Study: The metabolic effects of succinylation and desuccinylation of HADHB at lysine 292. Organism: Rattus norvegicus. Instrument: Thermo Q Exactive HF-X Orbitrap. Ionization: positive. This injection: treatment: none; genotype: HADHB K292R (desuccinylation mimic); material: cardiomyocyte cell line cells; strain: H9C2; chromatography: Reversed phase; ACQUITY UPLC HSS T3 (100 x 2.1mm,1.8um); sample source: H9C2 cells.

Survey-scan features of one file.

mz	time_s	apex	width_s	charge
781.5001	467	1.6e6	5	1
721.5073	468	5.8e6	5	1
737.4764	468	2.7e6	6	1
693.4555	469	4.6e6	5	1
734.5610	469	1.4e6	7	-
700.5584	469	1.1e6	4	1
686.5386	469	6.0e5	6	1
649.4253	469	8.6e6	6	1
656.5282	469	2.1e6	5	1
642.5167	469	1.4e6	5	1
724.5246	469	6.8e5	15	-
104.1156	469	6.0e5	13	-
612.5079	470	2.8e6	5	1
598.4890	470	2.1e6	6	1
702.5381	470	8.2e5	9	-
567.4510	471	6.3e5	6	-
124.0869	472	6.1e6	8	-
575.4133	473	8.8e6	5	1
619.4407	473	3.4e6	4	1
547.3591	473	2.1e6	5	1
591.3856	473	2.0e6	5	-
568.4767	473	1.8e6	5	1
523.4213	473	7.2e5	7	-
561.3764	474	9.3e6	5	1
554.4648	474	1.6e6	6	1
499.3591	474	1.2e6	4	1
487.3602	475	6.1e6	6	1
524.4536	476	1.6e6	6	1
510.4344	476	1.3e6	5	1
517.3491	477	4.4e6	5	1
457.3480	477	1.2e6	5	1
479.3939	477	9.8e5	5	1
452.3960	477	9.1e5	5	1
438.3778	477	7.9e5	6	1
443.3359	478	1.2e6	8	1
413.3248	478	1.0e6	6	1
408.3674	478	7.7e5	6	1
734.5713	481	1.5e6	17	-
906.6751	482	8.3e5	5	1
124.0871	482	8.4e6	3	1
83.0610	482	2.9e6	6	-
839.5464	482	1.2e6	6	1
863.6441	482	9.7e5	5	1
867.5973	482	9.2e5	5	1
883.5761	482	6.7e5	5	1
818.6237	483	5.7e6	5	1
823.5742	483	2.4e6	5	1
779.5486	484	5.9e6	5	1
795.5264	484	2.3e6	5	1
744.5875	485	6.3e5	6	-
751.4950	485	3.5e6	7	1
81.1723	485	6.0e5	6	-
76.2809	486	1.0e6	5	-
707.4753	487	6.1e6	6	1
714.5699	487	1.5e6	7	1
700.5577	487	1.1e6	6	1
76.8313	487	6.5e5	6	-
677.4759	488	1.8e6	4	-
656.5278	488	1.6e6	5	1
663.4437	488	9.5e6	6	1
670.5455	488	2.3e6	5	1
612.5076	489	8.6e5	9	1
626.5189	491	8.9e5	8	1
124.0868	492	6.3e6	4	-
619.4158	492	4.0e6	7	1
559.4184	496	9.4e6	7	1
124.0868	496	8.1e6	3	1
575.3906	496	2.3e6	8	1
582.4950	496	1.0e6	7	1
568.4764	496	6.0e5	8	1
554.4645	497	6.4e6	8	1
786.5949	500	1.2e6	7	-
708.5158	501	6.9e5	5	-
876.6658	503	1.2e6	6	1
881.6190	503	9.2e5	6	1
125.0838	504	6.3e6	7	-
112.0507	504	6.1e6	4	-
369.3528	504	5.3e6	3	-
85.0765	504	4.2e6	3	-
163.0983	504	4.2e6	3	-
150.1027	504	4.2e6	3	-
88.0762	504	3.2e6	3	-
84.0815	504	2.7e6	3	-
80.0499	504	1.8e6	3	-
114.0664	504	1.7e6	3	-
335.2799	504	1.5e6	3	-
122.0720	504	1.3e6	3	-
165.1138	504	1.3e6	3	-
95.0607	504	1.3e6	3	-
138.1027	504	1.1e6	3	-
115.0866	504	1.1e6	3	-
110.0716	504	1.0e6	3	-
151.0978	504	8.0e5	3	-
136.0872	504	6.1e5	4	-
100.0757	504	6.1e5	6	-
154.0974	504	5.9e5	3	-
128.1431	504	5.9e5	3	-
832.6323	504	3.0e6	5	1
837.5904	504	2.2e6	5	1
730.5742	504	1.2e6	7	-
